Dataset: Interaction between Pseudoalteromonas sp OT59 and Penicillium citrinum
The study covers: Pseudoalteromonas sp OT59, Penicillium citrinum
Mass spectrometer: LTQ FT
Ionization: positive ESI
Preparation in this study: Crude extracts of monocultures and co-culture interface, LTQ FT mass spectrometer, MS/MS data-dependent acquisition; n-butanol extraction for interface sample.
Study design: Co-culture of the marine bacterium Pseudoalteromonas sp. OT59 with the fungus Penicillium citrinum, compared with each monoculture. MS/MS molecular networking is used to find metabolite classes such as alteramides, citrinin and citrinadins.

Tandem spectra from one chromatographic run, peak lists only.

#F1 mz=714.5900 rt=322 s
m/z	RelativeIntensity
595.921	517
598.006	648
598.815	621
654.468	417
655.315	365
656.366	1000
670.221	347
677.325	430
678.378	440
695.579	325

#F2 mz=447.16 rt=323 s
m/z	RelativeIntensity
327.274	179
389.119	1000
390.144	268
402.323	159
411.183	221
418.273	138
419.269	134
420.272	186
428.379	225
429.326	586

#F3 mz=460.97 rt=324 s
m/z	RelativeIntensity
341.094	462
343.126	518
345.082	354
400.354	323
401.145	435
403.148	1000
424.887	673
429.408	900
433.232	360
442.228	438

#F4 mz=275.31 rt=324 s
m/z	RelativeIntensity
146.135	98
219.164	130
231.174	199
246.892	1000
248.247	110
249.246	96
253.950	559
254.837	336
257.084	489
259.963	123

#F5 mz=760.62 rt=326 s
m/z	RelativeIntensity
498.524	493
504.401	457
700.745	401
701.586	407
702.605	415
715.378	746
717.496	391
723.461	1000
741.321	638
742.387	421

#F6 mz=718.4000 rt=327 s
m/z	RelativeIntensity
437.305	263
461.299	1000
462.315	146
599.284	105
600.583	276
602.483	341
659.271	129
660.347	235
681.393	128
699.339	140

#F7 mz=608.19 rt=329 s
m/z	RelativeIntensity
321.308	238
381.148	103
462.395	1000
490.308	114
547.314	103
549.302	139
550.375	172
563.250	117
571.304	123
589.287	190

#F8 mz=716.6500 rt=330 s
m/z	RelativeIntensity
527.548	501
597.892	355
598.748	501
600.372	1000
655.605	303
656.353	382
657.335	664
658.507	853
680.372	296
697.563	401

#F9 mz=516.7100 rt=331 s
m/z	RelativeIntensity
309.219	392
400.980	743
431.424	317
458.129	339
459.038	1000
478.407	427
480.318	508
488.294	758
498.288	835
499.244	621

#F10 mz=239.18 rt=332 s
m/z	RelativeIntensity
179.073	84
181.058	91
193.033	121
194.948	191
203.042	180
207.193	150
209.142	160
211.031	408
221.046	1000
224.135	96

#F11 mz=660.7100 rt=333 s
m/z	RelativeIntensity
542.406	238
544.464	1000
600.986	98
601.767	90
602.623	295
622.498	94
623.786	104
624.516	103
642.291	131
643.215	108

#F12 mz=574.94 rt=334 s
m/z	RelativeIntensity
459.235	337
498.274	1000
516.232	580
517.153	596
519.369	476
538.432	512
542.123	998
544.281	364
556.232	599
557.272	605

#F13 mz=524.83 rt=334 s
m/z	RelativeIntensity
408.903	806
463.396	305
466.089	360
467.111	833
468.179	1000
469.227	251
480.067	402
481.235	316
506.254	735
507.326	528

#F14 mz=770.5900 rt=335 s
m/z	RelativeIntensity
437.253	702
513.393	374
652.958	821
654.689	684
711.344	1000
712.416	846
726.302	363
733.457	964
734.426	587
751.701	721

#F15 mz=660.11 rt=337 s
m/z	RelativeIntensity
540.985	373
543.017	908
543.921	355
544.534	976
599.335	365
601.279	1000
602.276	662
621.200	649
623.158	507
641.291	495

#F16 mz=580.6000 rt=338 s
m/z	RelativeIntensity
293.186	270
431.282	730
449.243	1000
522.213	664
523.190	909
535.150	368
536.225	956
537.188	374
544.181	302
565.227	375

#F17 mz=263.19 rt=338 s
m/z	RelativeIntensity
202.913	197
220.112	151
224.891	121
227.081	232
231.103	137
233.880	1000
242.044	116
242.951	73
245.010	158
249.236	158

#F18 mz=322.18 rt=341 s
m/z	RelativeIntensity
146.078	24
248.202	55
250.072	1000
252.888	24
286.109	37
296.965	62
304.182	383
305.943	105

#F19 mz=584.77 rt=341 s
m/z	RelativeIntensity
467.926	534
468.909	628
526.306	1000
527.129	532
528.215	564
540.382	392
541.412	323
548.060	485
548.902	454
566.227	662

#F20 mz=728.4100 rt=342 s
m/z	RelativeIntensity
608.827	438
610.875	728
611.870	415
612.591	559
641.417	1000
642.454	351
669.303	574
670.324	390
691.377	381
709.297	462

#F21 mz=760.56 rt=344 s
m/z	RelativeIntensity
480.480	467
498.452	443
504.173	803
644.539	576
701.358	584
702.219	439
715.580	493
723.252	990
724.326	466
741.405	1000

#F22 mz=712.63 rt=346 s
m/z	RelativeIntensity
594.442	517
596.593	889
651.267	1000
652.456	472
653.429	785
654.465	774
668.195	358
675.500	542
676.316	519
693.534	470

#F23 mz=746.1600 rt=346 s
m/z	RelativeIntensity
463.391	651
626.993	708
628.081	438
628.954	1000
630.518	360
685.025	293
686.566	288
687.185	475
709.174	419
727.542	428

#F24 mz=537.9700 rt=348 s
m/z	RelativeIntensity
419.090	301
421.127	547
469.085	1000
479.107	682
480.199	813
481.147	377
499.146	315
501.242	450
519.289	698
520.336	559

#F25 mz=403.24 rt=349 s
m/z	RelativeIntensity
293.196	1000
335.249	244
342.965	277
345.040	439
346.000	151
364.366	521
366.946	448
384.320	316
385.243	208
387.181	213

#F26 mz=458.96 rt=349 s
m/z	RelativeIntensity
327.333	335
341.194	551
342.274	313
343.172	320
399.265	359
400.199	338
401.111	453
423.159	293
430.319	1000
441.117	286

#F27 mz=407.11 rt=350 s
m/z	RelativeIntensity
289.163	386
290.792	737
293.236	304
347.105	301
348.426	370
349.265	1000
360.427	404
371.237	794
388.183	358
389.122	538

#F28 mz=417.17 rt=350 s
m/z	RelativeIntensity
162.209	290
190.131	378
202.052	569
301.303	662
335.228	1000
357.116	896
359.013	879
373.229	447
381.187	205
399.306	596

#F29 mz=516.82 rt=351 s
m/z	RelativeIntensity
398.061	206
457.139	206
458.191	295
459.075	296
478.413	1000
480.371	540
488.336	848
489.381	205
498.248	506
499.299	290

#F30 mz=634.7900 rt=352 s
m/z	RelativeIntensity
472.336	126
480.525	262
481.460	933
502.263	192
503.311	1000
575.842	146
576.451	213
598.269	162
603.336	235
616.306	115

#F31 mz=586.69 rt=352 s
m/z	RelativeIntensity
468.875	292
469.787	263
470.753	694
526.286	420
528.360	571
529.285	491
530.291	1000
549.906	445
550.877	701
568.396	348

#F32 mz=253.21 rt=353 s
m/z	RelativeIntensity
224.981	161
233.107	126
235.082	1000
238.012	80

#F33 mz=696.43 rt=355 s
m/z	RelativeIntensity
578.956	447
580.105	1000
635.468	370
636.834	550
637.696	358
638.474	354
651.147	374
659.270	589
660.214	564
678.281	351

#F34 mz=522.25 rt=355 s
m/z	RelativeIntensity
461.201	1000
464.255	639
465.164	472
466.250	791
478.139	450
485.070	466
493.338	396
503.297	752
504.331	390
507.281	402

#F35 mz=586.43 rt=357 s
m/z	RelativeIntensity
369.358	386
467.856	317
527.261	525
528.228	1000
529.164	435
530.311	687
549.239	348
550.073	560
567.385	389
568.334	411

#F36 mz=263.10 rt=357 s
m/z	RelativeIntensity
202.837	128
219.058	40
220.100	78
224.985	56
227.204	60
231.053	123
233.878	1000
245.123	85
249.222	48
253.971	31

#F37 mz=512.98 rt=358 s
m/z	RelativeIntensity
396.728	86
452.507	81
453.453	140
454.341	180
455.216	115
456.139	114
468.349	99
476.368	80
494.327	1000
495.280	118

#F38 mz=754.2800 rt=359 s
m/z	RelativeIntensity
451.407	322
634.985	445
636.199	285
637.152	1000
694.425	801
695.198	726
696.102	463
717.188	611
735.214	487
736.266	288

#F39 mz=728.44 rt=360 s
m/z	RelativeIntensity
610.032	462
610.755	907
611.712	889
612.691	767
669.187	1000
670.365	813
691.332	541
692.297	394
709.371	434
710.471	597

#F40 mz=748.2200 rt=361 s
m/z	RelativeIntensity
463.398	255
491.209	581
627.294	231
629.211	465
630.978	1000
689.003	756
689.795	336
703.495	278
711.123	754
729.368	527

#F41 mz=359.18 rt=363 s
m/z	RelativeIntensity
242.948	283
291.240	1000
298.942	218
301.223	544
315.086	158
316.155	207
323.153	351
331.309	192
341.116	422
344.188	168

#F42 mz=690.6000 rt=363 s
m/z	RelativeIntensity
481.247	792
572.383	413
573.587	547
574.581	1000
630.281	532
631.331	514
632.217	835
653.487	351
654.348	288
671.486	404

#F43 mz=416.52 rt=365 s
m/z	RelativeIntensity
190.217	638
300.124	688
334.298	1000
336.369	358
358.282	750
359.059	402
373.156	328
379.948	676
398.119	760
399.155	495

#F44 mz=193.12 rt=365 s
m/z	RelativeIntensity
119.097	128
125.104	252
136.976	828
147.085	187
156.873	174
165.107	1000
172.125	142
174.953	463
178.103	116
184.181	243

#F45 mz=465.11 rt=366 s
m/z	RelativeIntensity
216.188	709
392.312	321
393.307	812
396.184	1000
418.334	377
419.348	838
420.271	286
433.402	513
436.288	286
446.258	216

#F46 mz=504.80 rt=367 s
m/z	RelativeIntensity
386.157	85
386.872	104
388.800	114
445.178	60
446.389	150
447.254	104
460.165	80
469.035	82
486.289	1000
487.337	137

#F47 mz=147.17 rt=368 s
m/z	RelativeIntensity
56.993	151
84.902	37
90.951	104
101.107	85
104.033	134
105.030	132
119.026	1000
129.032	268
130.056	58
132.144	111

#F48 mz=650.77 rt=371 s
m/z	RelativeIntensity
532.157	839
534.098	790
534.919	1000
590.142	656
591.180	707
592.309	902
614.248	629
615.026	407
632.418	688
633.471	603

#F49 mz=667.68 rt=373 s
m/z	RelativeIntensity
432.673	158
546.747	126
548.655	736
550.810	1000
606.676	97
608.269	112
609.015	301
630.945	156
631.645	66
649.341	101

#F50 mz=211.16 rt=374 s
m/z	RelativeIntensity
69.963	188
82.880	70
155.075	82
166.120	49
166.946	75
169.061	131
181.102	50
183.064	1000
193.039	88
194.059	147

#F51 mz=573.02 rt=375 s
m/z	RelativeIntensity
295.098	1000
457.105	558
497.146	536
513.166	383
515.161	541
517.318	433
536.690	368
541.315	499
554.257	426
555.249	430

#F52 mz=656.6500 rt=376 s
m/z	RelativeIntensity
375.299	344
479.466	526
538.590	610
540.687	812
596.778	366
598.132	851
619.329	499
620.364	1000
637.839	470
639.545	365

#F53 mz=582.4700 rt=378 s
m/z	RelativeIntensity
432.289	798
449.325	321
450.415	1000
523.328	375
524.392	598
537.416	473
538.322	319
550.344	412
563.450	568
564.380	418

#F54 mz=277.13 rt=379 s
m/z	RelativeIntensity
219.009	67
220.071	1000
221.164	146
231.240	65
233.201	64
241.105	213
249.210	90
254.979	129
255.783	63
259.168	218

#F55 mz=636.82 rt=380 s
m/z	RelativeIntensity
510.489	595
517.878	358
519.962	672
578.315	791
579.311	469
592.458	357
598.218	550
600.092	855
601.469	503
618.300	1000

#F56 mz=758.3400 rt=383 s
m/z	RelativeIntensity
638.943	830
640.664	545
641.568	1000
642.532	614
699.359	702
700.409	534
714.443	685
721.053	542
727.493	470
739.286	582

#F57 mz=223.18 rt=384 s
m/z	RelativeIntensity
72.944	343
74.997	180
96.881	220
164.912	1000
177.113	315
179.054	447
195.094	643
205.123	440
207.019	915
209.170	246

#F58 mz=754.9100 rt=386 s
m/z	RelativeIntensity
634.272	722
636.859	989
637.915	583
638.677	658
694.422	1000
695.382	757
696.783	617
718.593	613
735.486	657
736.324	848

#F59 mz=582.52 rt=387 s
m/z	RelativeIntensity
432.329	619
449.327	330
450.323	1000
523.237	288
524.319	559
537.319	480
538.244	385
550.406	360
563.368	335
564.317	577

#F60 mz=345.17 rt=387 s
m/z	RelativeIntensity
252.986	196
270.889	65
271.987	39
287.988	1000
289.006	292
305.760	73
306.897	50
309.057	319
313.010	65
327.094	287

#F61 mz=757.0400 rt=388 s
m/z	RelativeIntensity
437.161	615
638.976	560
640.032	566
640.907	1000
696.447	787
697.568	436
698.197	593
699.052	603
713.375	557
738.482	772

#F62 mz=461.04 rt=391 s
m/z	RelativeIntensity
341.269	596
342.324	464
401.192	438
403.174	1000
424.495	456
425.182	646
429.410	438
442.308	490
443.339	783
447.243	525

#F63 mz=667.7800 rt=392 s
m/z	RelativeIntensity
432.993	108
434.964	87
548.797	618
550.687	1000
606.779	104
608.764	393
618.077	80
631.028	318
636.039	74
649.677	116

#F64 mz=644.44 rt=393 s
m/z	RelativeIntensity
286.978	394
526.015	676
528.114	828
583.214	370
585.388	617
586.450	1000
607.427	750
608.264	396
625.331	405
626.247	580

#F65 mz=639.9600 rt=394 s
m/z	RelativeIntensity
520.833	312
522.959	384
579.214	1000
580.281	291
581.178	701
595.168	333
601.217	557
603.253	986
604.165	263
621.531	373

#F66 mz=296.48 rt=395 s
m/z	RelativeIntensity
164.014	200
237.082	89
238.162	352
239.150	604
240.232	84
248.105	76
251.064	99
252.076	1000
253.168	99
278.050	178

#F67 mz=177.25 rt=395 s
m/z	RelativeIntensity
107.003	67
121.069	343
130.966	176
134.035	69
135.026	181
149.082	1000
157.955	93
159.059	355
160.048	107
161.965	65

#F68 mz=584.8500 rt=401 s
m/z	RelativeIntensity
422.054	322
468.741	1000
524.893	505
526.221	959
526.974	964
540.286	411
541.248	498
548.347	895
549.003	446
566.269	752

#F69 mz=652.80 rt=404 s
m/z	RelativeIntensity
481.310	223
534.151	236
534.775	241
536.024	312
536.730	611
594.312	700
615.690	225
616.424	405
634.226	1000
635.246	339

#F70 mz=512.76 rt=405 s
m/z	RelativeIntensity
448.174	68
453.259	146
454.306	203
455.149	113
456.164	109
466.172	49
468.411	71
476.907	84
494.341	1000
495.264	104

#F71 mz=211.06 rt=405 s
m/z	RelativeIntensity
69.884	158
82.916	53
85.946	50
155.053	106
168.917	130
174.962	50
183.158	1000
193.063	72
194.163	142
196.180	55

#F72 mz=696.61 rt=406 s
m/z	RelativeIntensity
577.520	560
580.137	1000
580.938	582
597.292	473
637.489	815
638.403	708
659.337	699
660.154	950
677.291	619
679.463	509

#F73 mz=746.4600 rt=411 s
m/z	RelativeIntensity
463.437	607
621.473	401
628.554	812
630.447	1000
687.312	408
707.298	407
708.418	363
709.322	790
727.480	547
728.488	324

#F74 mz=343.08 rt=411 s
m/z	RelativeIntensity
199.097	644
201.122	353
227.106	337
270.135	268
285.094	658
307.124	954
321.756	304
324.251	912
325.097	955
327.070	1000

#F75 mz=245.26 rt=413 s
m/z	RelativeIntensity
86.017	360
120.097	249
186.898	559
188.926	140
199.134	189
209.022	167
217.095	1000
227.084	703
228.029	402
230.140	123

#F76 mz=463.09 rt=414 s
m/z	RelativeIntensity
265.197	382
300.179	754
337.229	423
365.254	392
405.192	1000
419.403	403
431.215	451
444.267	717
447.221	643
448.294	480

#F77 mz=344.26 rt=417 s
m/z	RelativeIntensity
193.165	36
253.135	183
270.999	65
272.215	75
287.994	1000
289.068	188
305.666	142
309.113	291
326.352	70
327.157	181

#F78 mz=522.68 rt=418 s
m/z	RelativeIntensity
298.272	113
406.408	134
461.257	1000
462.456	115
465.120	156
466.222	353
486.043	202
493.281	222
504.231	350
507.382	156

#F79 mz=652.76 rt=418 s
m/z	RelativeIntensity
481.382	240
534.799	250
536.215	497
537.009	220
593.343	269
594.500	836
616.138	344
620.294	230
634.258	1000
635.263	300

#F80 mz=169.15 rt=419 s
m/z	RelativeIntensity
70.017	826
86.909	76
113.022	111
124.913	78
132.884	114
141.091	1000
142.020	93
151.060	493
152.041	436
165.119	93

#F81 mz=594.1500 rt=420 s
m/z	RelativeIntensity
307.338	171
309.041	168
431.287	301
449.292	1000
462.321	917
467.253	544
535.209	206
536.282	185
557.225	242
576.373	191

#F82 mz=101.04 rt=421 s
m/z	RelativeIntensity
54.985	108
56.913	41
59.024	47
68.902	220
72.909	101
82.974	1000

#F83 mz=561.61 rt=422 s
m/z	RelativeIntensity
442.827	25
517.232	25
542.338	421
543.257	1000
544.287	125

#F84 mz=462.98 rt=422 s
m/z	RelativeIntensity
239.032	591
265.106	438
300.167	687
365.273	509
404.349	422
405.088	585
426.129	338
431.395	609
447.178	1000
448.203	566

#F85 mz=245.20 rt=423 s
m/z	RelativeIntensity
80.899	496
86.047	310
120.125	238
186.969	596
209.019	194
217.173	1000
227.033	729
228.128	264
230.090	231
236.960	159

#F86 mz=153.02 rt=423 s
m/z	RelativeIntensity
69.929	76
76.877	31
95.104	26
107.005	93
110.952	192
117.072	64
125.097	263
134.898	1000
136.006	69

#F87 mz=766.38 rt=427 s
m/z	RelativeIntensity
461.388	626
463.347	706
485.234	335
648.520	586
649.155	810
650.241	579
707.183	1000
708.801	526
729.253	876
747.393	750

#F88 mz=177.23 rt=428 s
m/z	RelativeIntensity
82.979	78
93.066	126
121.000	260
131.060	308
135.108	319
149.048	1000
156.177	91
158.039	63
158.972	359
159.984	126

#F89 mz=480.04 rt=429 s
m/z	RelativeIntensity
399.286	162
419.127	153
420.483	105
421.171	407
443.169	253
447.211	172
448.211	112
449.215	283
461.250	1000
462.310	245

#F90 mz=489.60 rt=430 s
m/z	RelativeIntensity
254.813	158
256.787	160
370.824	158
372.758	387
413.292	125
414.314	500
430.923	107
453.229	191
470.356	115
471.335	1000

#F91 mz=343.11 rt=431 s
m/z	RelativeIntensity
199.137	490
201.117	153
216.933	156
227.119	272
282.861	242
285.134	385
307.187	788
324.202	503
325.202	812
327.035	1000

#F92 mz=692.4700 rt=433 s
m/z	RelativeIntensity
459.279	242
481.306	341
571.480	388
576.340	799
633.464	1000
634.409	501
654.220	212
655.354	403
656.547	288
673.296	264

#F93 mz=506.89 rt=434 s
m/z	RelativeIntensity
390.147	574
391.106	1000
449.162	684
450.152	828
470.993	506
477.393	434
478.227	500
488.347	998
491.190	464
492.294	657

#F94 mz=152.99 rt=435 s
m/z	RelativeIntensity
108.969	103
114.893	101
117.023	85
123.020	247
123.905	353
125.091	66
135.049	1000

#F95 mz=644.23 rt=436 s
m/z	RelativeIntensity
526.112	396
527.068	538
580.166	610
584.406	406
585.444	1000
586.380	522
607.376	929
608.354	393
611.236	403
625.549	699

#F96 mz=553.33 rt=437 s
m/z	RelativeIntensity
432.743	412
434.820	1000
436.909	745
447.407	228
491.255	274
492.967	277
517.021	454
525.413	239
534.201	291
535.317	324

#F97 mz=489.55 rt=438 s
m/z	RelativeIntensity
254.840	126
256.909	122
370.826	118
372.815	330
413.373	668
414.410	266
452.497	78
453.415	110
470.331	1000
471.327	534

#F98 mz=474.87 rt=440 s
m/z	RelativeIntensity
356.390	156
357.420	156
358.177	435
358.791	144
399.176	175
416.154	150
416.971	180
421.414	152
438.234	422
456.260	1000

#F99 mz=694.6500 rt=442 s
m/z	RelativeIntensity
505.306	1000
576.095	686
578.034	459
578.876	430
633.422	546
635.495	449
636.261	673
657.676	448
658.296	505
675.471	474

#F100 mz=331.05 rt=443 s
m/z	RelativeIntensity
237.083	143
254.995	85
273.047	355
274.020	1000
275.137	344
288.058	90
291.896	147
292.894	87
295.083	92
313.240	87

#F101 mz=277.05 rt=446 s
m/z	RelativeIntensity
160.958	72
218.912	80
220.054	1000
221.128	125
235.093	63
241.053	154
249.221	65
255.214	95
259.281	115
262.062	46

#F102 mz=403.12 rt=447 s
m/z	RelativeIntensity
285.037	274
293.196	856
335.072	374
343.164	563
344.998	1000
364.313	494
366.427	396
367.083	662
384.177	592
385.108	378

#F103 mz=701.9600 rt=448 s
m/z	RelativeIntensity
419.283	479
583.012	714
584.942	905
641.376	636
642.799	1000
657.403	804
664.709	849
665.418	489
683.554	482
684.305	566

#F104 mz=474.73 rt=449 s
m/z	RelativeIntensity
357.228	170
358.934	418
415.081	326
417.024	624
431.206	191
438.147	318
439.192	205
455.689	299
456.428	1000
457.329	420

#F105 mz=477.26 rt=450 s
m/z	RelativeIntensity
199.071	179
360.854	474
415.286	301
418.863	434
433.178	504
440.300	153
458.247	575
459.302	596
462.111	179
463.245	1000

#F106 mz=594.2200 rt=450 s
m/z	RelativeIntensity
309.115	209
431.388	400
449.358	1000
462.354	728
467.310	612
477.146	231
535.253	226
536.366	194
557.186	283
576.324	157

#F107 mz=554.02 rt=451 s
m/z	RelativeIntensity
435.045	408
437.056	414
492.451	331
493.523	256
494.338	297
495.116	1000
496.122	239
517.135	355
535.302	606
536.351	639

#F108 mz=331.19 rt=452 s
m/z	RelativeIntensity
237.104	223
255.080	133
271.006	137
273.093	137
274.041	1000
275.117	519
291.768	191
293.031	217
295.012	121
313.158	198

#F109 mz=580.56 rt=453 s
m/z	RelativeIntensity
293.088	230
431.259	709
449.319	1000
493.191	156
522.179	940
523.336	308
535.228	967
536.274	408
562.261	168
564.255	292

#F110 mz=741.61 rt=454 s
m/z	RelativeIntensity
437.264	1000
438.257	578
461.183	708
622.756	687
624.518	768
625.294	259
672.418	271
682.993	384
704.098	286
722.294	278

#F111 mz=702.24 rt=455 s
m/z	RelativeIntensity
419.259	970
585.447	622
586.648	576
643.238	884
644.192	629
657.233	432
663.130	478
665.228	632
683.265	822
684.270	1000

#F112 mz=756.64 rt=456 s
m/z	RelativeIntensity
437.353	1000
499.222	527
639.015	486
639.946	704
696.459	529
697.452	831
717.560	491
719.143	782
720.306	625
737.256	614

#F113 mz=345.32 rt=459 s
m/z	RelativeIntensity
253.019	173
270.980	60
287.952	1000
289.003	354
290.054	32
306.817	31
309.096	360
310.231	47
313.097	32
327.065	200

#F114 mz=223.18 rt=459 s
m/z	RelativeIntensity
72.983	164
96.944	139
164.943	1000
177.106	188
179.011	412
194.974	477
205.004	467
207.062	662
208.062	126
209.086	175

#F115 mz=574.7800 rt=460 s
m/z	RelativeIntensity
457.098	813
457.968	477
458.914	914
498.276	531
516.188	423
516.897	704
538.443	531
542.138	1000
556.190	984
557.328	875

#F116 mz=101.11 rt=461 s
m/z	RelativeIntensity
54.994	119
72.999	127
75.106	37
82.947	1000

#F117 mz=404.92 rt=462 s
m/z	RelativeIntensity
289.120	1000
293.123	650
294.125	773
344.959	241
346.126	344
347.040	840
367.297	212
368.243	344
369.213	366
386.177	333

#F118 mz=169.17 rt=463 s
m/z	RelativeIntensity
69.963	615
81.077	57
94.986	42
113.090	48
133.104	71
141.072	1000
142.042	323
151.131	834
152.181	152
154.187	42
